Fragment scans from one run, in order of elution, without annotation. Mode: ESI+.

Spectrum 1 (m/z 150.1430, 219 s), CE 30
mz | 91.069 | 150.143 | 60.081
I | 100 | 28 | 7

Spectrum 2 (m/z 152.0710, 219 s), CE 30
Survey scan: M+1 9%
mz | 152.071 | 110.060
I | 100 | 1

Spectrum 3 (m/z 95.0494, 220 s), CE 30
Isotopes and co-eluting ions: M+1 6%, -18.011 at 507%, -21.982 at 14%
mz | 95.049 | 67.055
I | 100 | 27

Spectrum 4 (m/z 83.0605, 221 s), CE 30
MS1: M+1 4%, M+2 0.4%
mz | 83.061 | 56.050
I | 100 | 2

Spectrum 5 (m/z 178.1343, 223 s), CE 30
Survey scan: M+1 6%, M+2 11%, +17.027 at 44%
mz | 178.136 | 88.022 | 120.021 | 99.043
I | 100 | 1 | 1 | 1

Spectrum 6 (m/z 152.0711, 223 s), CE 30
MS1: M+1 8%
mz | 152.071 | 110.060
I | 100 | 1

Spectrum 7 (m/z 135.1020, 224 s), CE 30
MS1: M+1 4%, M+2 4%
mz | 135.100 | 73.065 | 81.056 | 73.934 | 74.908
I | 100 | 28 | 26 | 25 | 22

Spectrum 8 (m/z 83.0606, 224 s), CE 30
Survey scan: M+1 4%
mz | 83.061 | 56.050
I | 100 | 2

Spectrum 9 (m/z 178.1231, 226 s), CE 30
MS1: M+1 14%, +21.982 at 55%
mz | 178.122 | 108.080 | 107.073
I | 100 | 1 | 1

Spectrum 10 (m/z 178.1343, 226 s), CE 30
mz | 107.073
I | 100

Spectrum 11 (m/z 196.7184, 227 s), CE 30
mz | 95.086 | 84.045 | 81.070
I | 100 | 94 | 90

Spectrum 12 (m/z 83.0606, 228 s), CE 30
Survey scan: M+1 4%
mz | 83.061 | 56.050
I | 100 | 3

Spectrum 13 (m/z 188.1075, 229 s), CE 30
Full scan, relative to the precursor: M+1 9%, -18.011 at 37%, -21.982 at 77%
mz | 188.107 | 164.992
I | 100 | 1

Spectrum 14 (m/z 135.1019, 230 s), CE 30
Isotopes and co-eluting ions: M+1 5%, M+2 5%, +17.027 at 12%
mz | 73.065 | 135.100 | 69.062 | 75.034
I | 100 | 89 | 85 | 77

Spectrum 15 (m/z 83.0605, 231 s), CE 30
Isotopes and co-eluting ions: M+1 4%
mz | 83.061 | 56.050
I | 100 | 2

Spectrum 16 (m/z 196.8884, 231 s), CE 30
mz | 84.044
I | 100

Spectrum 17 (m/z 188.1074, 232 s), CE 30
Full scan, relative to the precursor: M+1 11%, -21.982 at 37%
mz | 188.107 | 188.148 | 188.139
I | 100 | 1 | 1

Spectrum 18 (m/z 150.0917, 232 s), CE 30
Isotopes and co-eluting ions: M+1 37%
mz | 150.092 | 107.073 | 91.069
I | 100 | 16 | 3

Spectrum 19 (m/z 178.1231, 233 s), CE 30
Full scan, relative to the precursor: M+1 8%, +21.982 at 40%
mz | 178.123 | 107.074
I | 100 | 1

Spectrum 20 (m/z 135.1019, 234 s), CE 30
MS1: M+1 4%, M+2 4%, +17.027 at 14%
mz | 135.100 | 73.065 | 133.061 | 111.064 | 51.950
I | 100 | 94 | 91 | 79 | 75

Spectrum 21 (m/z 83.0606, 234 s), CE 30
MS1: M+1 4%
mz | 83.061 | 56.050
I | 100 | 2

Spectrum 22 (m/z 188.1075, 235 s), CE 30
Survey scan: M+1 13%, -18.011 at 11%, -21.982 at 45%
mz | 188.107 | 188.067
I | 100 | 1

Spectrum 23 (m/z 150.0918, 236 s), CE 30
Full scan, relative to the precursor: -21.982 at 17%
mz | 150.092 | 107.073 | 91.069 | 60.081 | 146.927
I | 100 | 14 | 8 | 1 | 1

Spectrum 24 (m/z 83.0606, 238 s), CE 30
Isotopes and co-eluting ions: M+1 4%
mz | 83.061 | 56.050
I | 100 | 2

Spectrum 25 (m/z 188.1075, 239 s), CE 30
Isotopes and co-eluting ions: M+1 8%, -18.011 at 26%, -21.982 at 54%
mz | 188.107
I | 100

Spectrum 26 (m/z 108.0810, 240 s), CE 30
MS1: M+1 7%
mz | 108.081 | 80.050
I | 100 | 48

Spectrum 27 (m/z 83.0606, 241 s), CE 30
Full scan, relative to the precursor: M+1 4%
mz | 83.061 | 56.050
I | 100 | 2

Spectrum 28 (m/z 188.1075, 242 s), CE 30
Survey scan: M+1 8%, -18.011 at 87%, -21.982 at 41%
mz | 188.107 | 71.017
I | 100 | 1

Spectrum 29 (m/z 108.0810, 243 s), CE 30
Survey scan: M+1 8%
mz | 108.081 | 80.050
I | 100 | 46

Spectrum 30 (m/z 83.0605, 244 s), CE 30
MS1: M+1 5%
mz | 83.061 | 56.050
I | 100 | 2

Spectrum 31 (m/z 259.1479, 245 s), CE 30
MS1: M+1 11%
mz | 259.144 | 107.854 | 157.919 | 113.138
I | 100 | 36 | 36 | 33

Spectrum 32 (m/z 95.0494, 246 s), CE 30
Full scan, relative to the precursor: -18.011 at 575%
mz | 95.049 | 67.054
I | 100 | 59

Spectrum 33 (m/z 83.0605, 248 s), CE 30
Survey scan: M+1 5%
mz | 83.061 | 56.050
I | 100 | 2

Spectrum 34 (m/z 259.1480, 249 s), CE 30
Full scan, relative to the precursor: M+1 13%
mz | 259.146 | 170.027 | 204.767 | 65.921
I | 100 | 19 | 16 | 15

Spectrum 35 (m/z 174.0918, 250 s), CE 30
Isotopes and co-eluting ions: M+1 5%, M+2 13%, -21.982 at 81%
mz | 174.092 | 146.097
I | 100 | 2

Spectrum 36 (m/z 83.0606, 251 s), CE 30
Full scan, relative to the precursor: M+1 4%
mz | 83.061 | 56.050
I | 100 | 2

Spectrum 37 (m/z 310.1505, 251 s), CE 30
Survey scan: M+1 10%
mz | 275.278 | 136.113 | 242.223 | 217.109
I | 100 | 100 | 75 | 71

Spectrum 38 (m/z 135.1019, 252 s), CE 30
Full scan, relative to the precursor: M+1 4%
mz | 129.577 | 65.208 | 108.098 | 62.836
I | 100 | 84 | 83 | 82

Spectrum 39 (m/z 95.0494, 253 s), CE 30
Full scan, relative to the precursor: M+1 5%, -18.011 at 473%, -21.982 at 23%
mz | 95.049 | 67.055
I | 100 | 50

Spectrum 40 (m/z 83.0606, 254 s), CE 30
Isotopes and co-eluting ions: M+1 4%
mz | 83.061 | 56.050
I | 100 | 2

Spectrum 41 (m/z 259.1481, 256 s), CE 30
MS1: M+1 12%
mz | 259.146 | 90.128 | 169.828 | 220.182 | 76.898
I | 100 | 21 | 20 | 20 | 19

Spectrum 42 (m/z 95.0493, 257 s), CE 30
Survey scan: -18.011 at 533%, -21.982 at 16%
mz | 95.049 | 67.054
I | 100 | 56

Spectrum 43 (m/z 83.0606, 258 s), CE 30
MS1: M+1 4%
mz | 83.061 | 56.050
I | 100 | 2

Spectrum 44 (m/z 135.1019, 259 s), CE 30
mz | 73.065 | 71.030 | 107.087
I | 100 | 77 | 68

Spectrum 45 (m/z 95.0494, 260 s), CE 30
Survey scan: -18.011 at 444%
mz | 95.049 | 67.055
I | 100 | 37

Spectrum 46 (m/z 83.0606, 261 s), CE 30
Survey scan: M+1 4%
mz | 83.061 | 56.050
I | 100 | 2

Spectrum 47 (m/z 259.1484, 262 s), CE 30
mz | 160.076 | 259.145 | 164.108 | 70.891
I | 100 | 48 | 12 | 7

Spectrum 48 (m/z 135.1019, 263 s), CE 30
mz | 125.071 | 85.295 | 99.773 | 61.634
I | 100 | 96 | 88 | 79

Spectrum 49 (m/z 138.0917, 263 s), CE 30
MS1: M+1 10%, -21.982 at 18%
mz | 138.092 | 138.056 | 138.038 | 138.128
I | 100 | 15 | 7 | 3

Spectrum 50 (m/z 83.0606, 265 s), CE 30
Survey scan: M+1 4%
mz | 83.061 | 56.050
I | 100 | 2

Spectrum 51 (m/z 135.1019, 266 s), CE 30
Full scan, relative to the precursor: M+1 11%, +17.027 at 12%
mz | 73.065 | 83.337 | 67.288 | 118.335 | 121.571 | 60.712 | 51.685 | 57.554
I | 100 | 59 | 58 | 56 | 55 | 55 | 52 | 46

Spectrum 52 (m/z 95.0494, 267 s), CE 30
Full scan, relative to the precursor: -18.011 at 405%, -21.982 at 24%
mz | 95.049 | 67.055
I | 100 | 48

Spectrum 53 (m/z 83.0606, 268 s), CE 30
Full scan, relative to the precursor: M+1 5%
mz | 83.061 | 56.050
I | 100 | 2

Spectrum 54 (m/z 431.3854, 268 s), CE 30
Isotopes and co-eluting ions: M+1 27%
mz | 95.086 | 81.070 | 83.086 | 413.307 | 107.086 | 175.150 | 109.102 | 312.301 | 59.886 | 76.039
I | 100 | 95 | 82 | 81 | 62 | 54 | 53 | 53 | 48 | 48

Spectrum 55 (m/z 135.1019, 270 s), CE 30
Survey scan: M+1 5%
mz | 73.065 | 62.014 | 123.071 | 79.975
I | 100 | 90 | 85 | 78

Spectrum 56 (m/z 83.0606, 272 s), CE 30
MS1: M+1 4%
mz | 83.061 | 56.050
I | 100 | 2

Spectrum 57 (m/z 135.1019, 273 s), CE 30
mz | 111.196 | 74.678 | 73.065 | 53.656 | 101.850
I | 100 | 98 | 96 | 91 | 86

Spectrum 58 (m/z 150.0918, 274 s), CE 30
mz | 150.092 | 91.069
I | 100 | 2

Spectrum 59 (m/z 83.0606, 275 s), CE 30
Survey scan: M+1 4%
mz | 83.061 | 56.050
I | 100 | 2

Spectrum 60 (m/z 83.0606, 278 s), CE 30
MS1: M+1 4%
mz | 83.061 | 56.050
I | 100 | 2

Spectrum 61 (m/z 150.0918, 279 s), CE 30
mz | 150.092 | 91.069 | 103.887 | 65.984 | 144.026
I | 100 | 1 | 1 | 1 | 1

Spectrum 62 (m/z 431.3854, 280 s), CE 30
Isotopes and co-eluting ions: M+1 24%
mz | 413.303 | 95.086 | 81.070 | 228.196
I | 100 | 30 | 24 | 22

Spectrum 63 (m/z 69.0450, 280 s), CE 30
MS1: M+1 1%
mz | 69.045
I | 100

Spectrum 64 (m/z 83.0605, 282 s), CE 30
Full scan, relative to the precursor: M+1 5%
mz | 83.061 | 56.050
I | 100 | 2

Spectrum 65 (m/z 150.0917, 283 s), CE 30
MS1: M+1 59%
mz | 150.092 | 91.069
I | 100 | 1

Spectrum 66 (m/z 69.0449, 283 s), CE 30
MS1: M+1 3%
mz | 69.045
I | 100

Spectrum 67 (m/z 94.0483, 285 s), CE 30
mz | 67.054 | 79.042 | 53.039
I | 100 | 80 | 69

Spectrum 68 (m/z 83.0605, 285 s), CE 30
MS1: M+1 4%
mz | 83.061 | 56.050
I | 100 | 2

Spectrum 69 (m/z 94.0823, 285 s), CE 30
mz | 67.054 | 79.042 | 53.039
I | 100 | 91 | 81

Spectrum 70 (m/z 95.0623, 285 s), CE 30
mz | 68.058 | 80.045 | 54.042
I | 100 | 71 | 69

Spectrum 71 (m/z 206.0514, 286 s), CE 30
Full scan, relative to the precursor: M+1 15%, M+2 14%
mz | 206.051 | 164.041 | 165.025 | 163.033
I | 100 | 36 | 5 | 2

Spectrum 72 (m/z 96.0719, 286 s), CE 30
mz | 96.072 | 96.066 | 96.045
I | 100 | 13 | 4

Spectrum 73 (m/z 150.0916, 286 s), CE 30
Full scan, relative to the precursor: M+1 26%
mz | 150.092 | 150.121 | 150.055
I | 100 | 1 | 1

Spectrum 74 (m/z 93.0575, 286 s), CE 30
mz | 93.058 | 66.047 | 67.042 | 65.039
I | 100 | 9 | 5 | 2

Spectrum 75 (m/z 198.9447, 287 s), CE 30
mz | 74.097 | 100.076 | 83.086
I | 100 | 68 | 60

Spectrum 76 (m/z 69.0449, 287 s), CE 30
mz | 69.045
I | 100

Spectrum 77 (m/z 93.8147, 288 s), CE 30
mz | 79.042 | 53.039 | 67.055
I | 100 | 77 | 74

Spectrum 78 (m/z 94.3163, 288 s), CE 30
mz | 67.054 | 79.042 | 53.039
I | 100 | 80 | 77

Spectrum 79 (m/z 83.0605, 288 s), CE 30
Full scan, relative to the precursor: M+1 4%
mz | 83.061 | 56.050
I | 100 | 2

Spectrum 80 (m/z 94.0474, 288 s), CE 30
mz | 67.055 | 53.039 | 79.042
I | 100 | 87 | 80

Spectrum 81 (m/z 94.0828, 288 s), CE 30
mz | 67.054 | 79.042 | 53.039
I | 100 | 86 | 70

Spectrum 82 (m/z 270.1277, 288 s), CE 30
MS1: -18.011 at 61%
mz | 207.059 | 225.070 | 54.032 | 98.131
I | 100 | 6 | 3 | 3

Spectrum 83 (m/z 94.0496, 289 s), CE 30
mz | 67.054 | 79.042 | 53.039
I | 100 | 81 | 79

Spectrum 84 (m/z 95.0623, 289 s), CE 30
mz | 68.058 | 80.045 | 54.042
I | 100 | 89 | 87

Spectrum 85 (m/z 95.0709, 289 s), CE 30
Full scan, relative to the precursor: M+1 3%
mz | 95.069 | 68.058 | 54.042 | 80.045
I | 100 | 1 | 1 | 1

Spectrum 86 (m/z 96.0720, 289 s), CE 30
mz | 96.072 | 96.045
I | 100 | 4

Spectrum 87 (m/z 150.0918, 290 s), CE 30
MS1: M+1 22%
mz | 150.092 | 126.056
I | 100 | 1

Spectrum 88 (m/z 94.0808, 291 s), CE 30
mz | 79.042 | 67.054 | 53.039
I | 100 | 95 | 88

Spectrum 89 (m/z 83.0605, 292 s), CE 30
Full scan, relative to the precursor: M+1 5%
mz | 83.061 | 56.050
I | 100 | 2

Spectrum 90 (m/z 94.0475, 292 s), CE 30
mz | 53.039 | 67.055 | 79.042
I | 100 | 91 | 88

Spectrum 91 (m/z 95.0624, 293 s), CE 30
mz | 68.058 | 80.045 | 67.055
I | 100 | 99 | 91

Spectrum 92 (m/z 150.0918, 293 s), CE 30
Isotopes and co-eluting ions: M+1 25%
mz | 150.092 | 91.070
I | 100 | 1

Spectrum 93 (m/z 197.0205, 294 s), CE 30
mz | 155.086 | 84.045
I | 100 | 91

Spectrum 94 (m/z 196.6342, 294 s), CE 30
mz | 95.086 | 84.045 | 81.070
I | 100 | 90 | 70

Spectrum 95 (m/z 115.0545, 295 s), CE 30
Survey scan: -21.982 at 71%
mz | 115.054 | 72.081 | 84.037
I | 100 | 9 | 5

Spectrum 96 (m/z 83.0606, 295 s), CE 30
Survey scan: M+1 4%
mz | 83.061 | 56.050
I | 100 | 2

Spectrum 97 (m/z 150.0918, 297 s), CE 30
mz | 150.092 | 132.080 | 111.987 | 127.979
I | 100 | 1 | 1 | 1

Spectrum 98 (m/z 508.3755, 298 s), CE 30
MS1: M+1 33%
mz | 59.061
I | 100

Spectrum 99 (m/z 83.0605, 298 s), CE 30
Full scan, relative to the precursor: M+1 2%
mz | 83.061 | 56.050
I | 100 | 2

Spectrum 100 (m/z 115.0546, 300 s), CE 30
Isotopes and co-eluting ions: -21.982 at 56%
mz | 115.054 | 72.081 | 79.997
I | 100 | 19 | 5

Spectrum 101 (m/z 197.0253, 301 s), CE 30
mz | 197.174 | 197.132 | 197.228
I | 100 | 4 | 1

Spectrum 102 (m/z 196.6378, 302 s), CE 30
mz | 84.045 | 95.086 | 81.070
I | 100 | 99 | 83

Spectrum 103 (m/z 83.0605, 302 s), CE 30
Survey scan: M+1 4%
mz | 83.061 | 56.050
I | 100 | 2

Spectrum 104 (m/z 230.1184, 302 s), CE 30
mz | 230.118 | 215.095
I | 100 | 5

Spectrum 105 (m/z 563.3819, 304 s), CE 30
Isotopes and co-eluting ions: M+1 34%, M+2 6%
mz | 114.066
I | 100

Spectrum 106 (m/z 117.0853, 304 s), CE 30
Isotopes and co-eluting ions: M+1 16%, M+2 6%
mz | 117.085 | 89.090 | 107.101 | 75.063
I | 100 | 9 | 3 | 1

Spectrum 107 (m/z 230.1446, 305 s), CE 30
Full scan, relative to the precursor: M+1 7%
mz | 117.085 | 114.066 | 230.141
I | 100 | 96 | 5

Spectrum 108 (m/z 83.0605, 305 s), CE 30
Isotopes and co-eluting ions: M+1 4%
mz | 83.061 | 56.050
I | 100 | 2

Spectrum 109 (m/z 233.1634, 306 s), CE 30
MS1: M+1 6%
mz | 117.085
I | 100

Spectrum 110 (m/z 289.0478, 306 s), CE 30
mz | 193.999 | 289.048 | 175.991
I | 100 | 81 | 4

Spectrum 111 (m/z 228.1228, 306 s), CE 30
mz | 114.067 | 115.070 | 95.086
I | 100 | 73 | 2

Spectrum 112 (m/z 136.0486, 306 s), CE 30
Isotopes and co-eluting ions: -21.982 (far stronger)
mz | 136.049 | 96.044 | 121.089 | 126.056 | 117.964
I | 100 | 32 | 27 | 20 | 17

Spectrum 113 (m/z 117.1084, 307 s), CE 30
mz | 89.090 | 107.101 | 75.063
I | 100 | 18 | 16

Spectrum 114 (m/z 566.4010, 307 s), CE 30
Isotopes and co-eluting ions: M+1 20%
mz | 117.085 | 114.067
I | 100 | 2

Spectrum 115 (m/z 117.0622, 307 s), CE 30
mz | 89.090 | 75.063 | 107.101 | 117.060
I | 100 | 15 | 10 | 5

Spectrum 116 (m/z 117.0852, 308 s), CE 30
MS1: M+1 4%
mz | 117.085 | 89.090 | 107.101 | 75.063
I | 100 | 10 | 1 | 1

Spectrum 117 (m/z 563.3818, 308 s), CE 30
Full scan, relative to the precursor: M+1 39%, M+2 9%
mz | 114.066
I | 100

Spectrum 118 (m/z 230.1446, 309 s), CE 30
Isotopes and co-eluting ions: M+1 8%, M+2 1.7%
mz | 117.085 | 114.066 | 230.141
I | 100 | 95 | 7

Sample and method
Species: Homo sapiens
Acquired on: Thermo Q Exactive Plus Orbitrap
Sample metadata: material: jejunum lumen supernatant; time: time point 8; method: HILIC, positive mode; factor: Time point 8
Data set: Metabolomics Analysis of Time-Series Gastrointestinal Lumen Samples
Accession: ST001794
